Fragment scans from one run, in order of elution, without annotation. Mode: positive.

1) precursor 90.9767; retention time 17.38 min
STRONG: m/z 65.0377 45.0343 62.9285
WEAK: m/z 45.0602

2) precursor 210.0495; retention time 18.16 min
STRONG: m/z 210.0474 55.0535
WEAK: m/z 117.9860 164.0425

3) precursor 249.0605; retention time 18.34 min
STRONG: m/z 249.0605 118.9953
WEAK: m/z 120.0029 165.1100 105.1062

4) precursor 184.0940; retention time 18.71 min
STRONG: m/z 69.0690 125.0181 86.0958 102.0917 57.0345

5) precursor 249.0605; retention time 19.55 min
STRONG: m/z 249.0606
WEAK: m/z 118.9901 117.9880 123.0432 118.0117

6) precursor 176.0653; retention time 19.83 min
STRONG: m/z 67.7567
WEAK: m/z 67.8141

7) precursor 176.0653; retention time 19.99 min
STRONG: m/z 45.0334 60.0815 135.0899 80.0481

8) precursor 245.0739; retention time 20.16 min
STRONG: m/z 245.0708 80.9480
WEAK: m/z 125.0292 149.0975 125.0621

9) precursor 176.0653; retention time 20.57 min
STRONG: m/z 176.0676 86.0980
WEAK: m/z 133.0344

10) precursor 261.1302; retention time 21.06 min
STRONG: m/z 261.1316
WEAK: m/z 187.0356 86.0952 110.8579

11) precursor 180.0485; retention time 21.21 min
STRONG: m/z 83.0210 81.0672 162.1046

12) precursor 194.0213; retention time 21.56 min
STRONG: m/z 135.0445 58.0651
WEAK: m/z 109.0389

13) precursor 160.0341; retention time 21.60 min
STRONG: m/z 160.0336 58.0636 118.0637
WEAK: m/z 114.0922 60.0812

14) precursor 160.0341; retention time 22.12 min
STRONG: m/z 160.0344 58.0641 44.0486
WEAK: m/z 89.8619

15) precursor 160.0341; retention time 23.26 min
STRONG: m/z 55.0538 59.0477

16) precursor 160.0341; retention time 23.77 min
STRONG: m/z 160.0332
WEAK: m/z 100.0740 55.0507 84.0802

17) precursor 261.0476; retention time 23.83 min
STRONG: m/z 159.0452 135.0751 203.0442 120.0550 132.0044

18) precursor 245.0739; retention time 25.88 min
STRONG: m/z 245.0748
WEAK: m/z 59.0679 227.0599 143.0319 113.0175

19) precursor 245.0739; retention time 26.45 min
STRONG: m/z 245.0762
WEAK: m/z 128.1018 132.0635 127.9505

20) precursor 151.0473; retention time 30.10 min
STRONG: m/z 45.0336 55.0546
WEAK: m/z 109.0748 55.0792

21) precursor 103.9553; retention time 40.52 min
STRONG: m/z 45.0341 60.0822 47.0709 58.0635

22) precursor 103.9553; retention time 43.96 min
STRONG: m/z 72.0815 62.9285 60.0790

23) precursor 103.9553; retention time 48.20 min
STRONG: m/z 60.0812 73.0821 44.0572
WEAK: m/z 45.0337

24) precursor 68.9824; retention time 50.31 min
STRONG: m/z 42.0347 40.9874
WEAK: m/z 48.9504 42.0567

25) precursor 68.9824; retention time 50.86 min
STRONG: m/z 42.0349
WEAK: m/z 42.0645

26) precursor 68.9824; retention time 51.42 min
STRONG: m/z 42.0340
WEAK: m/z 41.0404

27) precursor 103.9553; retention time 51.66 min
STRONG: m/z 45.0340 58.0647 72.0811
WEAK: m/z 45.0552

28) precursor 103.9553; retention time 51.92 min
STRONG: m/z 58.9535

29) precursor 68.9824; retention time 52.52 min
STRONG: m/z 42.0340
WEAK: m/z 42.0646

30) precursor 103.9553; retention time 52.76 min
STRONG: m/z 60.0807 58.0649 77.0130
WEAK: m/z 72.0419

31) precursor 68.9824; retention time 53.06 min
STRONG: m/z 42.0338
WEAK: m/z 41.3191 41.2790

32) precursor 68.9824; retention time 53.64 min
STRONG: m/z 41.0391 41.0015 42.0340

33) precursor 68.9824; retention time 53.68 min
STRONG: m/z 42.0338
WEAK: m/z 41.0380 42.2192

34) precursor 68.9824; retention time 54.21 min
STRONG: m/z 42.0354 41.0381
WEAK: m/z 54.3335 41.1632 40.9880 54.3413

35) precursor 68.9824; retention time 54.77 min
STRONG: m/z 42.0337 41.0388 68.9801
WEAK: m/z 42.0581

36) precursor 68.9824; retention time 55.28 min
STRONG: m/z 41.0386 42.0334 40.9884
WEAK: m/z 41.0693

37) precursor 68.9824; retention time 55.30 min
STRONG: m/z 42.0340 41.0382

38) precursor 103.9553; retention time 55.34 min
STRONG: m/z 45.0571
WEAK: m/z 45.0820 60.3786

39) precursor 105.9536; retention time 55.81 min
STRONG: m/z 58.0643 60.0820 51.0231
WEAK: m/z 64.9273

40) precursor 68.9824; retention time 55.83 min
STRONG: m/z 42.0348

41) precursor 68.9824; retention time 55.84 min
STRONG: m/z 40.9877 42.0335

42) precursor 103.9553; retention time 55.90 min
STRONG: m/z 60.0812 76.0037 44.0495
WEAK: m/z 58.0634

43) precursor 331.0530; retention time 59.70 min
STRONG: m/z 331.0574 176.1429 57.0320
WEAK: m/z 313.1172

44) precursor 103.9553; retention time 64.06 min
STRONG: m/z 72.0806 58.0654 72.7432
WEAK: m/z 59.0668

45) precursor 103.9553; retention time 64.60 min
STRONG: m/z 60.0824
WEAK: m/z 102.0442 72.0809 75.9352

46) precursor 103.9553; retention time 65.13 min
STRONG: m/z 60.0817 72.0807

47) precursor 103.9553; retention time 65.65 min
STRONG: m/z 60.0817 45.0344 72.0794

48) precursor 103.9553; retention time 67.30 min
STRONG: m/z 58.0647 60.0803 72.0808

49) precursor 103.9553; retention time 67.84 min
STRONG: m/z 60.0809 72.0809 78.0359
WEAK: m/z 78.0695

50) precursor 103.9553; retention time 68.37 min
STRONG: m/z 60.0808 72.0785
WEAK: m/z 45.4344 60.1152

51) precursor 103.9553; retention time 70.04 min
STRONG: m/z 60.0813 45.0343 72.0814
WEAK: m/z 62.9302

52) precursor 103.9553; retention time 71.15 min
STRONG: m/z 60.0822 58.0665 72.0795
WEAK: m/z 77.0128

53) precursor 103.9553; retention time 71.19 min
STRONG: m/z 60.0817 59.0740 58.0661
WEAK: m/z 72.0825

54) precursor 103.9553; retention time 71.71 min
STRONG: m/z 60.0779 45.0528 72.0773
WEAK: m/z 60.1053

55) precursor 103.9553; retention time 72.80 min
STRONG: m/z 60.0804 59.0734 72.0802
WEAK: m/z 72.1512 59.1013

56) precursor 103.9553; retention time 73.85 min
STRONG: m/z 59.0731 72.0808 60.0787

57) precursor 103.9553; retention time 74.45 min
STRONG: m/z 45.0584 72.0809 60.0816
WEAK: m/z 58.0634

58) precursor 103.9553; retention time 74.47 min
STRONG: m/z 58.0660 60.0814
WEAK: m/z 71.9505 45.0338

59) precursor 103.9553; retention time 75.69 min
STRONG: m/z 45.0588 60.0810 45.0322 59.0720

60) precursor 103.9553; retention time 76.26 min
STRONG: m/z 72.0790 50.0028
WEAK: m/z 86.2335

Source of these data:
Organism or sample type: Homo sapiens
Mass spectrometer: 6545 Q-TOF LC/MS
Dose: 12 uL injection
Study: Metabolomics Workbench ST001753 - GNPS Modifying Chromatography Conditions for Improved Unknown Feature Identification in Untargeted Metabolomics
